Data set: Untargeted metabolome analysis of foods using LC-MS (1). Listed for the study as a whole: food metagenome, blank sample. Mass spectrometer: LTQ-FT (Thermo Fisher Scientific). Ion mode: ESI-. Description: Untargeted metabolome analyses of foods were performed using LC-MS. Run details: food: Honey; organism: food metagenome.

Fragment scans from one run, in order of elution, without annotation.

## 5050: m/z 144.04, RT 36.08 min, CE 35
over 33%	72.01, 87.87, 99.93, 112.98, 113.94, 116.12

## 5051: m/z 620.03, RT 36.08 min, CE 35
up to 8%	467.53, 560.41, 575.80, 601.69
8 to 33%	430.29
over 33%	431.06

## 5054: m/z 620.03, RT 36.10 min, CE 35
8 to 33%	430.25
over 33%	431.11

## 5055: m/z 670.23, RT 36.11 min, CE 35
up to 8%	229.19, 280.82, 363.44, 367.95, 375.09, 412.23, 471.29, 490.46, 544.07, 546.13, 548.31, 549.87, 624.21
8 to 33%	246.94, 319.10, 421.07, 437.27, 446.65, 464.20, 481.26, 492.15, 505.43, 507.33, 508.40, 626.24, 639.33
over 33%	188.05, 652.01

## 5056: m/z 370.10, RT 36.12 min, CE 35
8 to 33%	323.19
over 33%	324.14

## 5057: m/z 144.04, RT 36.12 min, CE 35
8 to 33%	71.82, 81.87, 98.19, 125.90
over 33%	100.98, 114.76, 144.00

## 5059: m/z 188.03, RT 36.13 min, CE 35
over 33%	143.97

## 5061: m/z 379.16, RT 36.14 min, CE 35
up to 8%	157.08, 199.04, 259.14, 361.28
8 to 33%	289.11, 319.19
over 33%	217.11

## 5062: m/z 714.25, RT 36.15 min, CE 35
up to 8%	302.15, 303.15, 345.14, 403.88, 522.23, 549.94, 575.38, 579.32, 593.42, 600.23, 610.03, 624.13, 642.92, 652.26, 653.42, 670.25, 671.06, 683.72, 696.28
8 to 33%	201.17, 362.04, 431.86, 524.34, 525.17, 551.62, 622.93, 695.31
over 33%	363.24

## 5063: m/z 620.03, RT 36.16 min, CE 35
up to 8%	387.19, 458.52, 576.20
8 to 33%	430.13
over 33%	431.08

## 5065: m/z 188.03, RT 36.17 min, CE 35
over 33%	143.93

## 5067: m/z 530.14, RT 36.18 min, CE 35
up to 8%	370.25, 512.25
8 to 33%	486.25
over 33%	188.04

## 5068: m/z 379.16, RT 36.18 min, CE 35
up to 8%	157.09, 199.07, 259.16, 319.19
8 to 33%	289.12
over 33%	217.14

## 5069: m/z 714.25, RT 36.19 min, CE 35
up to 8%	230.89, 272.25, 285.06, 303.07, 379.32, 403.05, 414.35, 458.03, 502.16, 661.28, 684.37, 692.32, 695.22, 696.45
8 to 33%	201.06, 327.23, 345.29, 361.14, 524.24, 525.27, 533.23, 551.38, 552.41, 611.28, 631.95, 670.55
over 33%	363.17, 623.56

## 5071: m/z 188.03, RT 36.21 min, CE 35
over 33%	143.93

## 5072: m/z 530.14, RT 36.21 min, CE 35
up to 8%	486.21, 487.07, 511.67, 513.45
over 33%	188.08

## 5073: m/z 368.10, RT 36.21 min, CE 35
up to 8%	127.00, 164.79, 193.95, 222.09, 262.28, 286.37, 294.09, 302.09
8 to 33%	113.89, 159.23, 193.13, 215.99, 232.87, 236.22, 249.98, 322.07, 323.50, 324.22, 351.57
over 33%	188.08

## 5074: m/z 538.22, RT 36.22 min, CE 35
up to 8%	201.75, 315.87, 339.28, 340.84, 349.32, 370.35, 410.36, 448.90, 466.49, 492.01, 502.39, 503.43
8 to 33%	187.95, 359.99, 376.13, 518.99, 524.30
over 33%	494.62, 520.50

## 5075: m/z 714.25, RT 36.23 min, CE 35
up to 8%	303.31, 327.91, 361.06, 453.48, 462.03, 492.12, 506.93, 507.56, 523.47, 533.34, 567.42, 578.42, 624.22, 632.21, 633.37, 636.56, 669.82, 670.85, 679.54
8 to 33%	464.50, 525.11, 551.33, 601.75, 695.17
over 33%	363.16

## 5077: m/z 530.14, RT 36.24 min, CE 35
up to 8%	486.18, 512.13
over 33%	188.02

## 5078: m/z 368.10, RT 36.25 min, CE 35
up to 8%	205.26, 235.22, 265.13, 276.19, 286.61, 294.22, 322.32, 326.01, 330.38, 331.36
8 to 33%	153.04, 157.86, 167.98, 187.09, 189.80, 191.16, 204.23, 207.02, 229.16, 251.35, 283.43, 306.05, 310.00, 337.68, 349.33
over 33%	188.07, 245.02, 323.68

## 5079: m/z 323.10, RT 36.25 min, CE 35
up to 8%	119.01, 142.43, 155.04, 167.01, 185.03, 215.07, 250.90, 263.14, 275.10, 279.03, 293.27
8 to 33%	100.97, 112.87, 124.97, 130.95, 143.04, 179.02, 203.06, 220.98, 235.08, 277.14
over 33%	161.03, 233.08, 305.19

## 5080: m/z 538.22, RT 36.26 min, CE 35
up to 8%	258.35, 418.19, 521.58
8 to 33%	188.09, 233.19, 261.21, 273.25, 276.15, 322.18, 349.14, 414.48, 419.24, 420.06, 450.19, 472.10, 476.38, 493.24, 494.27, 500.25, 506.22, 508.06
over 33%	200.30, 376.28, 388.31, 448.14, 461.80, 495.27, 520.39

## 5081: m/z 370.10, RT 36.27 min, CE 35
8 to 33%	323.16
over 33%	324.22

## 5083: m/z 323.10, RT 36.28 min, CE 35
up to 8%	118.90, 130.99, 154.96, 159.01, 167.10, 185.04, 215.00, 235.15, 251.02, 263.02, 279.13, 293.19
8 to 33%	100.96, 112.97, 143.00, 179.01, 203.09, 221.09, 275.07, 277.09
over 33%	160.98, 233.09, 305.08

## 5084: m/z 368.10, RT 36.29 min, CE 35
up to 8%	144.15, 152.74, 154.15, 161.21, 184.08, 204.34, 231.14, 265.03, 288.44, 301.85, 307.23, 312.15, 331.36, 339.13
8 to 33%	159.14, 192.85, 232.94, 234.23, 280.18, 300.19, 322.03, 324.20, 332.03, 351.17
over 33%	188.04, 278.18, 323.12, 350.08

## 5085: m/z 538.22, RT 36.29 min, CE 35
up to 8%	265.13, 273.96, 348.06, 352.23, 358.11, 464.14
8 to 33%	261.23, 266.41, 276.21, 296.17, 339.23, 357.13, 362.12, 407.20, 408.72, 412.06, 423.60, 424.39, 448.48, 494.41, 501.97, 502.68, 508.31, 521.45
over 33%	188.10, 376.05, 520.42

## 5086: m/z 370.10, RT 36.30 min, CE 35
8 to 33%	323.15
over 33%	324.20

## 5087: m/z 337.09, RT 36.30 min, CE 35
up to 8%	119.02, 173.04
8 to 33%	191.10
over 33%	162.96

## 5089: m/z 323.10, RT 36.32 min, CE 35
up to 8%	118.97, 125.01, 130.95, 155.08, 235.12, 263.08, 275.02, 293.02
8 to 33%	100.98, 113.03, 143.02, 178.98, 203.04, 221.09, 277.12
over 33%	160.93, 233.06, 305.11
